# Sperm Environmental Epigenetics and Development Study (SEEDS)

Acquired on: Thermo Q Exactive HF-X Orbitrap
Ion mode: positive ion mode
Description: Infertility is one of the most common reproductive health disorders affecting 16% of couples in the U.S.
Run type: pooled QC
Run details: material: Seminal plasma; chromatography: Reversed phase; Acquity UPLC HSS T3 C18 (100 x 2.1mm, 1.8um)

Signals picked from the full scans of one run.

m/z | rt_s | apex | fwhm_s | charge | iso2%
189.0910 | 732 | 2.6e7 | 5 | - | -
245.1898 | 732 | 2.5e7 | 5 | 1 | -
331.2264 | 732 | 2.2e7 | 5 | - | -
215.1430 | 732 | 2.2e7 | 5 | - | -
257.1897 | 732 | 1.7e7 | 5 | - | -
423.2051 | 732 | 1.7e7 | 5 | - | -
291.1952 | 732 | 1.7e7 | 5 | 1 | -
263.2003 | 732 | 1.6e7 | 5 | - | -
391.1789 | 732 | 1.5e7 | 5 | 1 | -
273.1846 | 732 | 1.5e7 | 5 | 1 | -
201.1273 | 732 | 1.5e7 | 5 | - | -
370.2586 | 732 | 1.4e7 | 5 | - | -
247.2055 | 732 | 1.2e7 | 6 | - | -
397.1958 | 732 | 1.1e7 | 5 | - | -
207.1015 | 732 | 1.1e7 | 5 | - | -
131.0856 | 732 | 1.1e7 | 5 | - | -
91.0542 | 732 | 1.1e7 | 5 | - | -
227.1793 | 732 | 1.0e7 | 8 | - | -
275.2004 | 732 | 9.0e6 | 5 | - | -
255.1741 | 732 | 8.2e6 | 3 | - | -
145.1012 | 732 | 7.6e6 | 5 | - | -
173.0961 | 732 | 6.7e6 | 5 | - | -
117.0699 | 732 | 6.6e6 | 5 | - | -
105.0699 | 732 | 6.5e6 | 5 | - | -
129.0699 | 732 | 6.4e6 | 5 | - | -
161.0961 | 732 | 6.4e6 | 5 | - | -
388.1328 | 732 | 6.0e6 | 5 | - | -
420.1591 | 732 | 5.9e6 | 5 | - | -
187.1481 | 732 | 5.2e6 | 6 | - | -
147.0805 | 732 | 5.0e6 | 5 | - | -
173.1325 | 732 | 4.9e6 | 5 | - | -
119.0856 | 732 | 4.8e6 | 5 | - | -
133.1012 | 732 | 4.5e6 | 6 | - | -
133.0648 | 732 | 4.5e6 | 6 | - | -
171.1168 | 732 | 4.5e6 | 6 | - | -
151.1118 | 732 | 4.2e6 | 5 | - | -
161.1325 | 732 | 4.1e6 | 5 | - | -
157.1012 | 732 | 4.1e6 | 3 | - | -
203.1430 | 732 | 4.1e6 | 5 | - | -
115.0543 | 732 | 3.9e6 | 5 | - | -
409.1515 | 732 | 3.8e6 | 5 | - | -
159.1169 | 732 | 3.6e6 | 5 | - | -
421.1675 | 732 | 3.4e6 | 5 | - | -
225.1118 | 732 | 3.3e6 | 6 | - | -
94.0413 | 732 | 3.0e6 | 5 | - | -
140.0682 | 732 | 3.0e6 | 5 | - | -
135.0805 | 732 | 2.9e6 | 5 | - | -
437.1845 | 732 | 2.9e6 | 5 | - | -
121.1012 | 732 | 2.8e6 | 5 | - | -
333.2058 | 732 | 2.8e6 | 6 | - | -
191.1066 | 732 | 2.7e6 | 5 | - | -
219.1378 | 732 | 2.6e6 | 5 | - | -
407.1513 | 732 | 2.6e6 | 5 | - | -
175.1117 | 732 | 2.6e6 | 6 | - | -
107.0492 | 732 | 2.6e6 | 5 | - | -
167.1067 | 732 | 2.6e6 | 5 | - | -
93.0699 | 732 | 2.3e6 | 5 | - | -
109.0648 | 732 | 2.2e6 | 5 | - | -
147.1169 | 732 | 2.2e6 | 5 | - | -
107.0855 | 732 | 2.1e6 | 5 | - | -
185.1325 | 732 | 2.1e6 | 6 | - | -
135.1168 | 732 | 2.1e6 | 5 | - | -
357.2033 | 732 | 2.0e6 | 3 | - | -
181.1223 | 732 | 2.0e6 | 3 | - | -
121.0648 | 732 | 1.9e6 | 5 | - | -
235.1690 | 732 | 1.8e6 | 8 | - | -
351.2152 | 732 | 1.7e6 | 3 | - | -
123.0805 | 732 | 1.6e6 | 5 | - | -
163.1117 | 732 | 1.6e6 | 3 | - | -
411.1658 | 732 | 1.4e6 | 8 | - | -
95.0491 | 732 | 1.1e6 | 3 | - | -
177.1274 | 732 | 9.6e5 | 5 | - | -
179.1062 | 732 | 8.5e5 | 9 | - | -
193.1199 | 733 | 1.1e6 | 6 | - | -
387.2139 | 733 | 1.0e6 | 9 | - | -
427.2666 | 734 | 3.8e6 | 6 | - | -
209.1536 | 734 | 2.8e6 | 5 | - | -
145.0497 | 734 | 8.6e5 | 102 | - | -
151.0053 | 736 | 1.9e7 | 21 | - | -
482.2901 | 736 | 7.5e6 | 8 | 1 | -
230.2478 | 736 | 3.3e6 | 4 | - | -
235.1313 | 736 | 1.8e6 | 8 | - | -
291.1565 | 736 | 1.2e6 | 6 | - | -
102.9703 | 736 | 8.8e5 | 130 | - | -
255.1565 | 737 | 1.1e7 | 6 | - | -
263.0560 | 737 | 5.6e6 | 25 | - | -
117.9893 | 737 | 1.2e6 | 152 | - | -
171.1380 | 737 | 1.1e6 | 11 | - | -
391.2089 | 739 | 1.7e7 | 9 | - | -
290.2688 | 739 | 1.5e7 | 5 | - | -
333.2058 | 739 | 1.2e7 | 6 | 1 | -
331.1878 | 739 | 1.0e7 | 6 | - | -
351.2162 | 739 | 4.0e6 | 6 | - | -
273.1847 | 739 | 3.0e6 | 6 | - | -
291.1954 | 739 | 2.3e6 | 6 | - | -
297.1847 | 739 | 1.7e6 | 10 | - | -
287.2004 | 739 | 1.2e6 | 9 | - | -
134.1176 | 740 | 1.8e7 | 45 | - | -
393.2246 | 742 | 2.2e7 | 5 | - | -
98.9842 | 742 | 2.1e7 | 8 | - | -
335.2215 | 742 | 1.7e7 | 5 | 1 | -
352.9840 | 742 | 1.2e7 | 6 | 1 | 9
353.2320 | 742 | 7.3e6 | 5 | - | -
131.0105 | 742 | 3.6e6 | 6 | - | -
252.9971 | 742 | 2.0e6 | 6 | - | -
317.1359 | 742 | 1.8e6 | 5 | - | -
174.9922 | 742 | 1.3e6 | 6 | - | -
327.0080 | 743 | 1.8e7 | 6 | 1 | 94
331.0020 | 743 | 5.2e6 | 6 | - | -
251.0000 | 743 | 2.8e6 | 5 | - | -
357.2036 | 743 | 2.6e6 | 6 | - | -
264.0556 | 743 | 8.3e5 | 25 | - | -
273.2211 | 744 | 2.6e7 | 5 | - | -
277.2161 | 744 | 2.5e7 | 5 | - | -
283.2055 | 744 | 2.3e7 | 5 | - | -
265.2161 | 744 | 2.1e7 | 5 | - | -
393.1947 | 744 | 1.9e7 | 5 | - | -
275.2005 | 744 | 1.9e7 | 5 | 1 | -
372.2744 | 744 | 1.5e7 | 5 | - | -
425.2209 | 744 | 1.5e7 | 5 | 1 | -
289.2160 | 744 | 1.3e7 | 5 | - | -
203.1431 | 744 | 1.3e7 | 5 | - | -
355.1877 | 744 | 1.1e7 | 5 | 1 | -
399.2117 | 744 | 1.0e7 | 5 | 1 | -
91.0543 | 744 | 9.9e6 | 5 | - | -
422.1750 | 744 | 7.7e6 | 5 | - | -
163.1118 | 744 | 7.5e6 | 5 | - | -
191.1067 | 744 | 6.9e6 | 5 | - | -
105.0700 | 744 | 6.3e6 | 5 | - | -
131.0857 | 744 | 5.9e6 | 5 | - | -
173.1326 | 744 | 5.2e6 | 6 | - | -
117.0700 | 744 | 4.9e6 | 6 | - | -
145.1013 | 744 | 4.7e6 | 6 | - | -
177.1274 | 744 | 4.3e6 | 5 | - | -
409.1670 | 744 | 4.2e6 | 5 | - | -
129.0700 | 744 | 4.2e6 | 9 | - | -
193.1224 | 744 | 3.9e6 | 6 | - | -
159.1169 | 744 | 3.6e6 | 5 | - | -
94.0414 | 744 | 3.6e6 | 5 | - | -
439.2003 | 744 | 3.5e6 | 5 | - | -
147.1169 | 744 | 3.3e6 | 5 | - | -
315.1954 | 744 | 3.3e6 | 5 | - | -
107.0492 | 744 | 3.2e6 | 5 | - | -
95.0856 | 744 | 3.0e6 | 5 | - | -
119.0856 | 744 | 2.8e6 | 5 | - | -
171.1168 | 744 | 2.8e6 | 9 | - | -
219.1380 | 744 | 2.6e6 | 6 | - | -
93.0699 | 744 | 2.5e6 | 5 | - | -
109.1013 | 744 | 2.4e6 | 5 | - | -
149.1326 | 744 | 2.4e6 | 8 | - | -
235.1326 | 744 | 2.4e6 | 4 | - | -
209.1170 | 744 | 2.3e6 | 9 | - | -
109.0649 | 744 | 2.3e6 | 5 | - | -
175.1118 | 744 | 2.3e6 | 4 | - | -
140.0683 | 744 | 2.3e6 | 5 | - | -
207.1377 | 744 | 2.2e6 | 6 | - | -
161.1325 | 744 | 2.2e6 | 9 | - | -
157.1013 | 744 | 2.2e6 | 7 | - | -
107.0856 | 744 | 1.9e6 | 5 | - | -
223.1314 | 744 | 1.8e6 | 10 | - | -
121.0649 | 744 | 1.8e6 | 6 | - | -
221.1534 | 744 | 1.8e6 | 5 | - | -
359.2193 | 744 | 1.6e6 | 6 | - | -
121.1013 | 744 | 1.6e6 | 5 | - | -
135.1169 | 744 | 1.6e6 | 6 | - | -
195.1380 | 744 | 1.4e6 | 6 | - | -
235.1685 | 744 | 1.4e6 | 8 | - | -
161.0961 | 744 | 1.3e6 | 4 | - | -
335.1826 | 745 | 1.8e6 | 6 | - | -
118.9791 | 748 | 1.8e7 | 17 | - | -
249.1096 | 748 | 9.8e6 | 4 | - | -
230.2478 | 748 | 7.5e6 | 6 | - | -
263.1252 | 748 | 6.7e6 | 6 | - | -
181.1223 | 748 | 3.3e6 | 6 | - | -
205.1587 | 748 | 2.2e6 | 8 | - | -
120.9794 | 749 | 2.0e7 | 21 | - | -
168.9803 | 749 | 1.6e7 | 30 | - | -
321.2423 | 749 | 1.6e7 | 4 | - | -
163.9875 | 749 | 1.2e7 | 21 | 1 | -
103.9782 | 749 | 1.8e6 | 156 | - | -
260.0009 | 749 | 1.0e6 | 141 | - | -
197.0063 | 749 | 8.7e5 | 104 | - | -
271.1878 | 751 | 1.3e6 | 8 | - | -
416.2794 | 751 | 1.2e6 | 12 | - | -
118.1228 | 752 | 2.6e7 | 6 | - | -
295.2267 | 754 | 6.0e6 | 6 | 1 | -
253.1409 | 754 | 1.9e6 | 8 | - | -
219.1380 | 754 | 1.9e6 | 6 | - | -
116.9840 | 754 | 1.2e6 | 19 | - | -
83.0216 | 754 | 1.1e6 | 123 | - | -
120.9794 | 756 | 2.1e7 | 10 | - | -
237.1461 | 756 | 9.9e6 | 6 | - | -
134.9965 | 756 | 7.3e6 | 14 | - | -
215.1642 | 756 | 1.5e6 | 5 | - | -
127.1119 | 756 | 1.4e6 | 6 | - | -
309.2034 | 756 | 1.1e6 | 8 | - | -
244.2635 | 757 | 4.2e6 | 8 | - | -
277.1795 | 757 | 3.4e6 | 6 | - | -
118.9791 | 759 | 1.7e7 | 11 | - | -
353.2296 | 760 | 1.1e7 | 5 | 1 | -
331.2477 | 760 | 2.3e6 | 10 | - | -
249.1460 | 760 | 2.0e6 | 5 | - | -
313.2371 | 760 | 1.1e6 | 11 | - | -
249.1824 | 762 | 4.9e6 | 9 | - | -
227.2005 | 762 | 1.2e6 | 9 | - | -
253.1410 | 764 | 3.1e6 | 6 | - | -
149.0598 | 764 | 2.8e6 | 5 | - | -
255.1565 | 764 | 1.7e6 | 8 | - | -
143.1068 | 764 | 1.5e6 | 6 | - | -
95.0492 | 764 | 1.3e6 | 5 | - | -
163.9767 | 765 | 1.9e7 | 17 | - | -
141.0910 | 765 | 1.1e7 | 5 | - | -
317.1722 | 765 | 1.1e7 | 5 | 1 | -
295.1902 | 765 | 1.0e7 | 5 | - | -
333.2059 | 765 | 1.6e6 | 6 | - | -
172.1696 | 767 | 2.4e7 | 5 | - | -
209.1536 | 767 | 1.7e6 | 5 | - | -
389.2297 | 768 | 1.0e7 | 5 | - | -
151.0053 | 770 | 2.1e7 | 19 | - | -
244.2635 | 770 | 6.2e6 | 6 | - | -
120.9795 | 771 | 2.2e7 | 22 | - | -
134.1176 | 771 | 1.8e7 | 13 | - | -
168.9803 | 771 | 1.7e7 | 14 | - | -
335.2215 | 771 | 8.4e6 | 6 | 1 | -
134.9966 | 771 | 6.7e6 | 33 | - | -
144.9810 | 771 | 2.5e6 | 157 | - | -
430.2953 | 771 | 2.0e6 | 14 | 1 | -
267.1565 | 773 | 1.9e6 | 9 | - | -
215.1431 | 775 | 1.5e7 | 5 | - | -
405.1949 | 775 | 7.8e6 | 5 | 1 | -
281.1900 | 775 | 7.7e6 | 5 | - | -
373.1686 | 775 | 7.4e6 | 5 | 1 | -
359.2192 | 775 | 4.8e6 | 5 | - | -
379.1855 | 775 | 4.4e6 | 8 | - | -
423.1676 | 775 | 3.1e6 | 8 | - | -
89.2992 | 775 | 1.9e6 | 9 | - | -
271.2055 | 775 | 1.4e6 | 8 | - | -
116.9841 | 776 | 1.2e6 | 19 | - | -
151.0164 | 776 | 1.1e6 | 166 | - | -
349.1985 | 778 | 5.5e6 | 5 | - | -
163.9767 | 779 | 1.8e7 | 6 | - | -
149.0598 | 779 | 5.7e6 | 6 | - | -
129.1275 | 779 | 2.8e6 | 5 | - | -
391.2454 | 781 | 4.7e6 | 5 | - | -
253.1409 | 781 | 1.9e6 | 6 | - | -
389.2298 | 782 | 3.1e6 | 8 | - | -
225.1467 | 784 | 1.1e6 | 14 | - | -
111.1169 | 785 | 6.1e6 | 5 | - | -
199.1693 | 785 | 5.7e6 | 6 | - | -
283.1879 | 785 | 5.0e6 | 6 | - | -
251.1617 | 785 | 2.8e6 | 6 | - | -
243.1955 | 785 | 2.1e6 | 6 | - | -
217.1799 | 785 | 1.4e6 | 8 | - | -
301.1322 | 785 | 1.1e6 | 8 | - | -
319.2267 | 787 | 2.3e7 | 6 | 1 | -
275.1616 | 787 | 1.4e7 | 6 | 1 | -
149.0233 | 787 | 4.0e6 | 8 | - | -
253.1799 | 787 | 3.9e6 | 6 | - | -
333.2423 | 787 | 3.8e6 | 8 | - | -
407.2106 | 787 | 3.0e6 | 8 | - | -
273.2212 | 787 | 2.8e6 | 8 | - | -
197.1173 | 787 | 2.6e6 | 6 | - | -
181.0496 | 787 | 2.1e6 | 8 | - | -
207.1356 | 787 | 1.8e6 | 8 | - | -
337.2372 | 789 | 2.4e7 | 6 | - | -
273.1096 | 789 | 1.3e7 | 5 | - | -
163.0391 | 789 | 2.2e6 | 8 | - | -
351.2530 | 789 | 1.2e6 | 11 | - | -
403.2455 | 790 | 1.0e7 | 6 | 1 | -
345.2423 | 790 | 5.4e6 | 6 | - | -
327.2318 | 790 | 3.8e6 | 8 | - | -
363.2528 | 790 | 3.3e6 | 6 | - | -
277.1771 | 790 | 8.3e5 | 9 | - | -
355.1879 | 790 | 8.2e5 | 8 | - | -
149.9975 | 791 | 4.7e6 | 171 | - | -
419.2404 | 791 | 9.3e5 | 9 | - | -
120.9795 | 793 | 2.5e7 | 19 | - | -
151.0053 | 793 | 2.1e7 | 28 | - | -
134.1176 | 793 | 2.0e7 | 28 | - | -
168.9804 | 793 | 2.0e7 | 34 | - | -
118.9791 | 793 | 1.9e7 | 27 | - | -
163.9767 | 793 | 1.7e7 | 28 | - | -
99.0805 | 793 | 1.6e7 | 214 | - | -
163.9876 | 793 | 1.4e7 | 58 | - | -
182.0237 | 793 | 1.3e7 | 75 | - | -
132.9584 | 793 | 1.1e7 | 73 | - | -
122.9749 | 793 | 9.2e6 | 66 | - | -
357.2035 | 793 | 8.8e6 | 9 | - | -
317.2111 | 793 | 4.2e6 | 11 | - | -
161.0122 | 793 | 2.7e6 | 156 | - | -
136.0045 | 795 | 3.2e6 | 157 | - | -
316.2846 | 795 | 2.4e6 | 5 | - | -
139.0754 | 795 | 1.3e6 | 13 | - | -
296.2196 | 796 | 3.3e6 | 6 | - | -
228.1958 | 796 | 2.3e6 | 9 | - | -
221.1512 | 796 | 8.4e5 | 11 | - | -
353.2297 | 798 | 1.8e7 | 6 | - | -
256.2270 | 798 | 3.4e6 | 5 | - | -
295.2268 | 798 | 3.2e6 | 5 | - | -
233.0696 | 799 | 1.4e6 | 145 | - | -
311.2191 | 801 | 6.6e6 | 8 | 1 | -
387.2143 | 803 | 8.7e5 | 8 | - | -
134.1176 | 804 | 1.9e7 | 8 | - | -
199.0112 | 804 | 8.9e6 | 66 | - | -
153.1275 | 804 | 7.5e6 | 6 | - | -
135.1169 | 804 | 7.1e6 | 6 | - | -
177.0071 | 804 | 6.0e6 | 170 | - | -
370.2046 | 804 | 3.4e6 | 5 | - | -
107.0856 | 804 | 1.3e6 | 6 | - | -
121.1013 | 804 | 1.2e6 | 6 | - | -
251.1980 | 804 | 1.1e6 | 9 | - | -
265.1771 | 804 | 9.8e5 | 13 | - | -
243.1356 | 804 | 9.5e5 | 11 | - | -
269.1722 | 806 | 2.1e6 | 5 | - | -
151.0053 | 807 | 2.0e7 | 6 | 1 | -
118.9791 | 807 | 1.8e7 | 6 | - | -
258.2791 | 809 | 1.4e6 | 6 | - | -
239.1271 | 809 | 9.6e5 | 9 | - | -
347.1253 | 810 | 5.1e6 | 5 | - | -
370.2047 | 810 | 3.5e6 | 5 | - | -
142.1592 | 810 | 1.1e6 | 6 | - | -
149.0087 | 810 | 1.0e6 | 22 | - | -
139.0698 | 810 | 8.3e5 | 22 | - | -
151.0054 | 812 | 2.1e7 | 5 | - | -
191.1795 | 812 | 1.7e7 | 5 | - | -
209.1900 | 812 | 1.3e7 | 5 | - | -
223.2057 | 812 | 1.2e7 | 5 | - | -
135.1169 | 812 | 8.7e6 | 5 | - | -
153.1275 | 812 | 8.5e6 | 6 | 1 | -
201.0435 | 812 | 4.9e6 | 145 | - | -
103.0067 | 812 | 4.1e6 | 157 | - | -
109.1013 | 812 | 2.4e6 | 8 | - | -
95.0856 | 812 | 2.3e6 | 6 | - | -
107.0857 | 812 | 1.4e6 | 6 | - | -
125.0963 | 812 | 9.8e5 | 6 | - | -
120.9795 | 813 | 2.6e7 | 12 | - | -
221.1173 | 813 | 5.3e6 | 8 | - | -
161.0962 | 813 | 2.0e6 | 5 | - | -
241.1773 | 815 | 6.3e6 | 6 | - | -
272.2947 | 815 | 2.6e6 | 6 | - | -
209.1536 | 815 | 1.8e6 | 5 | - | -
174.9757 | 820 | 1.3e6 | 329 | - | -
93.0547 | 821 | 2.0e6 | 549 | - | -
135.0330 | 824 | 3.6e6 | 156 | - | -
293.2084 | 824 | 2.9e6 | 13 | - | -
272.2946 | 824 | 2.8e6 | 6 | - | -
332.3310 | 824 | 1.7e6 | 6 | - | -
325.1984 | 824 | 1.4e6 | 8 | - | -
120.9795 | 826 | 2.7e7 | 11 | - | -
331.1879 | 826 | 1.4e7 | 6 | - | -
316.2846 | 826 | 2.5e6 | 8 | - | -
277.1798 | 828 | 2.4e7 | 8 | - | -
299.1617 | 828 | 1.2e7 | 6 | - | -
337.0748 | 828 | 4.5e6 | 16 | - | -
161.0962 | 828 | 3.2e6 | 6 | - | -
249.1852 | 829 | 1.8e6 | 5 | - | -
151.0053 | 831 | 2.2e7 | 19 | - | -
134.1176 | 831 | 2.2e7 | 34 | - | -
118.9791 | 831 | 1.8e7 | 27 | - | -
181.0384 | 831 | 1.1e7 | 171 | - | -
122.9749 | 831 | 1.0e7 | 36 | - | -
257.1511 | 831 | 4.7e6 | 5 | - | -
172.9790 | 831 | 2.0e6 | 186 | - | -
185.9742 | 831 | 9.9e5 | 187 | - | -
166.9883 | 831 | 8.1e5 | 164 | - | -
168.9804 | 832 | 2.1e7 | 34 | - | -
163.9876 | 832 | 1.5e7 | 25 | 1 | -
253.2137 | 832 | 8.3e6 | 8 | 1 | -
337.2347 | 832 | 3.7e6 | 11 | - | -
221.1511 | 832 | 1.9e6 | 8 | - | -
219.1380 | 832 | 1.3e6 | 10 | - | -
176.9745 | 832 | 9.1e5 | 292 | - | -
99.0805 | 834 | 1.6e7 | 109 | 1 | -
140.0764 | 835 | 5.8e6 | 196 | - | -
384.2202 | 835 | 2.4e6 | 8 | - | -
219.1744 | 837 | 5.7e6 | 5 | - | -
335.2190 | 837 | 1.5e6 | 6 | - | -
119.0857 | 837 | 1.2e6 | 5 | - | -
215.0832 | 837 | 9.0e5 | 5 | - | -
293.1269 | 839 | 9.7e5 | 6 | - | -
301.1410 | 840 | 8.6e6 | 6 | - | -
149.0233 | 840 | 6.2e6 | 6 | - | -
181.0496 | 840 | 3.7e6 | 6 | - | -
163.0391 | 840 | 3.5e6 | 6 | - | -
381.2612 | 840 | 1.5e6 | 9 | - | -
281.1722 | 842 | 2.7e6 | 9 | - | -
191.0856 | 843 | 6.2e6 | 5 | - | -
277.1198 | 843 | 2.1e6 | 5 | - | -
295.1879 | 845 | 3.1e6 | 5 | - | -
134.1176 | 846 | 2.2e7 | 11 | - | -
132.9584 | 846 | 1.1e7 | 17 | 1 | -
413.2663 | 846 | 9.7e6 | 6 | - | -
391.2843 | 846 | 5.9e6 | 8 | - | -
355.2631 | 846 | 5.0e6 | 5 | - | -
373.2738 | 846 | 2.1e6 | 5 | - | -
118.9791 | 848 | 1.7e7 | 24 | - | -
163.9876 | 848 | 1.5e7 | 27 | 1 | -
337.2348 | 848 | 4.0e6 | 6 | - | -
131.9615 | 848 | 3.4e6 | 217 | - | -
221.1538 | 850 | 1.3e6 | 6 | - | -
